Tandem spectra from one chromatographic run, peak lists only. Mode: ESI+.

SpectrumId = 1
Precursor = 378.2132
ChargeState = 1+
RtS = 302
idx	Peak m/z	Height %
1	97.0850	36
2	98.9710	59
3	101.1168	29
4	113.0481	38
5	115.0682	36
6	123.1145	36
7	157.0871	47
8	248.1515	28
9	360.2463	95
10	361.1404	100

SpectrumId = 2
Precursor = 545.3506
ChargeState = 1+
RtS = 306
idx	Peak m/z	Height %
1	415.2030	38
2	457.1749	27
3	469.4030	21
4	485.1383	28
5	487.4546	23
6	489.1331	29
7	510.3153	35
8	526.3621	24
9	527.3655	100
10	528.3281	73

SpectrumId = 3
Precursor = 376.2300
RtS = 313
idx	Peak m/z	Height %
1	97.0747	8
2	99.0784	40
3	113.0388	10
4	123.0824	10
5	157.0555	50
6	319.1473	46
7	320.1271	79
8	341.2014	40
9	358.3322	22
10	359.1789	100

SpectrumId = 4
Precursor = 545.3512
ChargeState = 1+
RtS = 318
idx	Peak m/z	Height %
1	321.9933	7
2	485.1544	5
3	510.3892	5
4	526.6693	4
5	527.3927	16
6	528.3341	12
7	536.1339	100
8	536.8657	27

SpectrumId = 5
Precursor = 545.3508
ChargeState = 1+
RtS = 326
idx	Peak m/z	Height %
1	229.2481	15
2	283.2385	17
3	415.1505	18
4	485.2949	60
5	487.0295	23
6	510.1970	24
7	526.4080	35
8	527.3523	100
9	528.2682	77
10	536.2556	49

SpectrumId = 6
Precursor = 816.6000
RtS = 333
idx	Peak m/z	Height %
1	272.2852	10
2	758.5737	100

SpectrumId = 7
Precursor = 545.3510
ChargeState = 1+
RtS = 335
idx	Peak m/z	Height %
1	272.2591	76
2	273.2625	100
3	274.2653	40

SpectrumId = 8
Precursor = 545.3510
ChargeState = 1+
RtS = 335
idx	Peak m/z	Height %
1	272.2828	85
2	273.2844	100
3	274.2780	14

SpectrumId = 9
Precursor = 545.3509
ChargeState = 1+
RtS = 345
idx	Peak m/z	Height %
1	272.2798	29
2	273.3224	50
3	457.2891	24
4	485.1106	19
5	487.3162	19
6	499.3226	22
7	510.3312	21
8	526.4936	49
9	527.5065	100
10	528.3789	52

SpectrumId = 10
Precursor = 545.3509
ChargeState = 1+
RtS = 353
idx	Peak m/z	Height %
1	184.1531	25
2	415.3011	17
3	485.1995	17
4	487.3869	22
5	501.2945	15
6	510.1148	23
7	526.4490	53
8	527.4008	100
9	528.2350	56
10	536.9277	19

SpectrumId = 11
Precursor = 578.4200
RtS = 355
idx	Peak m/z	Height %
1	133.0862	100
2	134.0895	29
3	165.0911	23
4	177.1124	25
5	233.1904	22
6	234.1944	16
7	277.2168	44
8	278.2200	55
9	279.2231	19
10	448.2635	16

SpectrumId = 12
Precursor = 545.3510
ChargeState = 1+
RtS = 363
idx	Peak m/z	Height %
1	184.1437	24
2	185.0970	9
3	370.2704	7
4	415.3680	10
5	483.3890	10
6	487.4183	9
7	510.2051	11
8	526.3516	100
9	527.3493	72
10	528.3630	34

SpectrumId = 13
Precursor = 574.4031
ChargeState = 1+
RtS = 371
idx	Peak m/z	Height %
1	401.1591	11
2	445.2415	12
3	480.8959	22
4	497.2539	15
5	538.6318	12
6	539.2964	54
7	555.5410	23
8	556.4700	70
9	557.3223	100
10	565.5659	19

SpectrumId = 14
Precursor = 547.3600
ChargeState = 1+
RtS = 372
idx	Peak m/z	Height %
1	363.2793	10
2	451.1743	17
3	452.3070	11
4	459.3541	10
5	487.3001	16
6	489.2261	12
7	512.2533	16
8	528.6111	32
9	529.3516	100
10	530.4052	60

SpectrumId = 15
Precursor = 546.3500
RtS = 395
idx	Peak m/z	Height %
1	103.0388	5
2	184.0738	100
3	185.0774	39
4	186.0782	25
5	546.3445	7

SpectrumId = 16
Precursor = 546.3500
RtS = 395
idx	Peak m/z	Height %
1	184.0617	100
2	185.0599	31
3	186.0542	14
4	527.4210	60
5	528.4009	78
6	529.3945	44

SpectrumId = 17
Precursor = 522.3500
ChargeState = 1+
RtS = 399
idx	Peak m/z	Height %
1	184.0738	100
2	185.0774	40
3	186.0781	27

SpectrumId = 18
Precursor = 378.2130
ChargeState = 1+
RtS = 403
idx	Peak m/z	Height %
1	99.0723	39
2	101.1254	14
3	115.1053	19
4	141.1161	18
5	157.1203	25
6	318.2056	15
7	343.1876	16
8	359.4438	28
9	360.3534	100
10	361.2232	75

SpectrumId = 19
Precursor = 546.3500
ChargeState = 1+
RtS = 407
idx	Peak m/z	Height %
1	104.1071	40
2	105.1103	13
3	184.0738	100
4	185.0775	34
5	186.0783	21
6	528.3367	8
7	546.3466	16

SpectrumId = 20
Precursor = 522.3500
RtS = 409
idx	Peak m/z	Height %
1	184.0809	25
2	185.0635	7
3	503.3988	100
4	504.2885	27

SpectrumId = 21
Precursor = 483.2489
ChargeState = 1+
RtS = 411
idx	Peak m/z	Height %
1	104.1071	35
2	146.9822	22
3	184.0738	90
4	337.2748	13
5	464.3149	10
6	483.2497	100

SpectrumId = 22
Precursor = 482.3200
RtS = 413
idx	Peak m/z	Height %
1	104.0910	11
2	184.0330	28
3	464.2858	100
4	465.0984	4

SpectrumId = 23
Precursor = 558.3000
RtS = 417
idx	Peak m/z	Height %
1	104.1071	100
2	319.1950	5
3	499.2231	73
4	502.2616	5
5	558.2925	37

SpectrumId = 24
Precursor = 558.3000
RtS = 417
idx	Peak m/z	Height %
1	497.2840	5
2	499.2717	100
3	502.3356	6
4	506.8939	6
5	539.5126	5
6	540.4867	12
7	541.3840	13

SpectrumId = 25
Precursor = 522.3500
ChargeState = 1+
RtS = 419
idx	Peak m/z	Height %
1	104.1070	46
2	105.1102	13
3	184.0738	100
4	185.0774	37
5	186.0780	27
6	504.3364	12
7	522.3467	26

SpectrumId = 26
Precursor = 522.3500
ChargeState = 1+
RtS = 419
idx	Peak m/z	Height %
1	184.0518	19
2	185.0775	7
3	186.0755	5
4	503.4441	17
5	504.3746	100

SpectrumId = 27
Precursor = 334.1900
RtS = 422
idx	Peak m/z	Height %
1	97.0610	26
2	98.9672	21
3	101.0629	28
4	115.0343	33
5	169.0983	24
6	171.0910	29
7	215.1848	32
8	299.2573	25
9	316.2421	70
10	317.1529	100

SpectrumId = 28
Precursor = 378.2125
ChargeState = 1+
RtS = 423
idx	Peak m/z	Height %
1	97.1041	23
2	99.0636	59
3	113.1046	26
4	115.0635	30
5	123.1102	24
6	157.1463	48
7	248.1829	23
8	359.4421	31
9	360.3769	100
10	361.1739	56

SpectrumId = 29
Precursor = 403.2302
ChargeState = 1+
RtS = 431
idx	Peak m/z	Height %
1	283.2456	45
2	284.2423	10
3	291.1639	10
4	329.1602	100
5	343.2682	14
6	361.2186	14
7	367.1873	8
8	384.3685	11
9	385.2892	44
10	386.1971	15

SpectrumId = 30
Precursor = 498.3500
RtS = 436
idx	Peak m/z	Height %
1	184.0637	100
2	185.0543	38
3	186.0696	18
4	478.4596	5
5	479.3877	78
6	480.3742	88

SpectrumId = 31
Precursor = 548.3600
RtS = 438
idx	Peak m/z	Height %
1	184.0708	27
2	185.0505	8
3	529.3801	100
4	530.3405	45

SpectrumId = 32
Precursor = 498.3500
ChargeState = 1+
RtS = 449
idx	Peak m/z	Height %
1	104.1071	38
2	105.1104	11
3	184.0739	100
4	185.0775	33
5	186.0782	15
6	479.3334	6
7	480.3368	6
8	498.3473	14

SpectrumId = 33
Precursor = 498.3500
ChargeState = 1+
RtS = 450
idx	Peak m/z	Height %
1	184.1913	30
2	185.1339	9
3	479.4286	100
4	480.2360	23

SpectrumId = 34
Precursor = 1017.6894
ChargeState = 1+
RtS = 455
idx	Peak m/z	Height %
1	104.1071	16
2	184.0738	100
3	478.3308	5
4	496.3413	28
5	522.3574	6

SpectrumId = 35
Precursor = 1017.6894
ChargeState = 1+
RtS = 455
idx	Peak m/z	Height %
1	478.3755	17
2	496.3792	97
3	504.4142	12
4	510.4101	9
5	522.3768	100
6	536.4051	6
7	625.5220	42
8	679.4539	9

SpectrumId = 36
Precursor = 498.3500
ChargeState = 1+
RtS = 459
idx	Peak m/z	Height %
1	104.1070	45
2	105.1103	15
3	184.0738	100
4	185.0773	39
5	186.0780	27
6	479.3347	4
7	480.3358	10
8	498.3467	23

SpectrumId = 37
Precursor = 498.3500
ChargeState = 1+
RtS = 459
idx	Peak m/z	Height %
1	184.0782	33
2	185.0775	12
3	186.1232	4
4	479.4773	100
5	480.4365	67

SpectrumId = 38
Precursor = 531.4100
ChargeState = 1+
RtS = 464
idx	Peak m/z	Height %
1	104.1071	40
2	105.1103	12
3	184.0738	100
4	185.0775	33
5	186.0782	21
6	512.3932	5
7	513.3962	10
8	531.4040	17

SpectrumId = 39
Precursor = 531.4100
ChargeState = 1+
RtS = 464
idx	Peak m/z	Height %
1	184.0967	29
2	185.0720	9
3	512.4825	100
4	513.4293	61

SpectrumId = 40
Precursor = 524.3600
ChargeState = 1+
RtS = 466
idx	Peak m/z	Height %
1	184.0644	29
2	185.0905	11
3	186.0790	6
4	504.4354	5
5	505.3880	53
6	506.3803	100

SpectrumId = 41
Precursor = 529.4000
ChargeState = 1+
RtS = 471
idx	Peak m/z	Height %
1	184.0522	31
2	185.0501	5
3	511.4420	48
4	512.4211	100

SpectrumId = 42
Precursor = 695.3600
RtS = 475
idx	Peak m/z	Height %
1	521.3715	10
2	565.3057	22
3	607.3951	14
4	621.3228	11
5	635.4177	28
6	637.4370	13
7	657.0860	13
8	677.4383	38
9	678.6932	10
10	686.7217	100

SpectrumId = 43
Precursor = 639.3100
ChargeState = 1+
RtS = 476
idx	Peak m/z	Height %
1	393.0872	5
2	394.0907	8
3	395.0931	7
4	526.1853	17
5	527.1878	30
6	582.2476	28
7	583.2506	100
8	639.3133	16

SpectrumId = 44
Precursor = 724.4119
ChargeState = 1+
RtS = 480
idx	Peak m/z	Height %
1	603.3961	39
2	610.4197	23
3	649.5191	22
4	663.6833	26
5	664.5641	25
6	688.4400	23
7	689.5135	36
8	692.6332	33
9	706.4642	88
10	707.3605	100

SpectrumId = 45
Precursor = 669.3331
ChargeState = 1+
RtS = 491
idx	Peak m/z	Height %
1	181.0266	20
2	245.0945	8
3	283.1104	12
4	313.1209	31
5	369.1836	100
6	501.1454	4
7	557.2085	52
8	613.2712	79
9	669.3334	32

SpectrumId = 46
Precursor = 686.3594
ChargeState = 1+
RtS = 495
idx	Peak m/z	Height %
1	386.3119	6
2	401.2093	5
3	668.6752	10
4	669.3820	100

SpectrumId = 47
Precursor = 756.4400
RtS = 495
idx	Peak m/z	Height %
1	122.0805	7
2	133.0864	18
3	177.1116	9
4	184.0741	14
5	369.1829	11
6	557.2115	6
7	613.2697	43
8	669.3321	100
9	756.4501	16

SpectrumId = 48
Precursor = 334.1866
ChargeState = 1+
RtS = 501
idx	Peak m/z	Height %
1	97.0860	42
2	99.0079	28
3	101.0984	27
4	113.0116	27
5	115.0492	22
6	169.0453	31
7	171.1195	33
8	215.1037	22
9	316.2541	76
10	317.1300	100

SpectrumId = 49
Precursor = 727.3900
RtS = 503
idx	Peak m/z	Height %
1	367.1331	5
2	381.1294	5
3	425.2855	6
4	467.2640	5
5	597.3669	12
6	639.3337	6
7	667.4649	6
8	669.3718	100
9	708.9702	5
10	709.6224	10

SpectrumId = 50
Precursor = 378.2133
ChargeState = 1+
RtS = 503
idx	Peak m/z	Height %
1	97.0647	4
2	99.0439	6
3	318.2111	42
4	319.1950	100
5	336.2221	11
6	337.2059	6

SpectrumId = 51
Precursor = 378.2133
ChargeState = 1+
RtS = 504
idx	Peak m/z	Height %
1	97.0718	7
2	99.0616	9
3	113.1371	6
4	157.0446	8
5	318.2256	10
6	319.2105	100
7	320.2002	7
8	359.4078	7
9	360.2869	22
10	361.1682	14

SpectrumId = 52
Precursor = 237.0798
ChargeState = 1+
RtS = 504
idx	Peak m/z	Height %
1	104.1292	12
2	109.1171	5
3	122.9983	5
4	125.0755	4
5	177.0885	14
6	179.1541	16
7	191.0725	13
8	195.1619	6
9	201.1879	8
10	219.1212	100

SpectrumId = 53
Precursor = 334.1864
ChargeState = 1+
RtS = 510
idx	Peak m/z	Height %
1	99.0846	14
2	101.1235	24
3	113.1412	14
4	157.0924	16
5	167.1524	17
6	169.1970	15
7	215.1711	24
8	299.2040	17
9	316.2802	55
10	317.1644	100

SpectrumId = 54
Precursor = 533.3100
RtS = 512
idx	Peak m/z	Height %
1	403.2962	10
2	445.2772	6
3	473.3132	14
4	475.0086	6
5	497.4593	31
6	498.3081	7
7	514.4541	6
8	515.4576	100
9	516.3383	16
10	524.7415	18

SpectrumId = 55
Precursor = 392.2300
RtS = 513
idx	Peak m/z	Height %
1	99.0319	27
2	113.1460	31
3	123.0936	20
4	149.1532	30
5	279.1789	33
6	280.3087	29
7	357.2601	33
8	373.3512	32
9	374.2855	86
10	375.1956	100

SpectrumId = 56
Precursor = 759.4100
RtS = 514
idx	Peak m/z	Height %
1	184.0737	12
2	241.0630	6
3	245.0940	11
4	371.2000	6
5	401.2095	100
6	701.3594	39

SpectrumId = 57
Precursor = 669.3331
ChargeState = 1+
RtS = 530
idx	Peak m/z	Height %
1	181.0266	18
2	245.0945	8
3	283.1104	12
4	313.1208	32
5	369.1835	100
6	501.1450	4
7	557.2083	55
8	613.2709	95
9	669.3330	41

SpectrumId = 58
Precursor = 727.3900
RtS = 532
idx	Peak m/z	Height %
1	425.2098	33
2	483.1296	24
3	597.2025	63
4	629.2809	31
5	639.4175	30
6	667.3472	48
7	669.4059	44
8	691.5224	26
9	709.4398	100
10	710.5394	24

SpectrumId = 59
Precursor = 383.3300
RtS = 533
idx	Peak m/z	Height %
1	123.0980	10
2	239.1731	9
3	251.1068	9
4	253.0975	19
5	281.2269	11
6	295.1319	18
7	323.2001	23
8	337.2237	11
9	347.2135	10
10	365.2479	100

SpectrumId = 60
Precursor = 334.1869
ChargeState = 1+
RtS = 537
idx	Peak m/z	Height %
1	101.0776	29
2	111.1376	18
3	113.1179	20
4	115.1243	22
5	149.1037	18
6	157.1768	17
7	169.0065	25
8	215.0978	20
9	316.2695	50
10	317.1608	100

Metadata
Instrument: LTQ Velos ETD
This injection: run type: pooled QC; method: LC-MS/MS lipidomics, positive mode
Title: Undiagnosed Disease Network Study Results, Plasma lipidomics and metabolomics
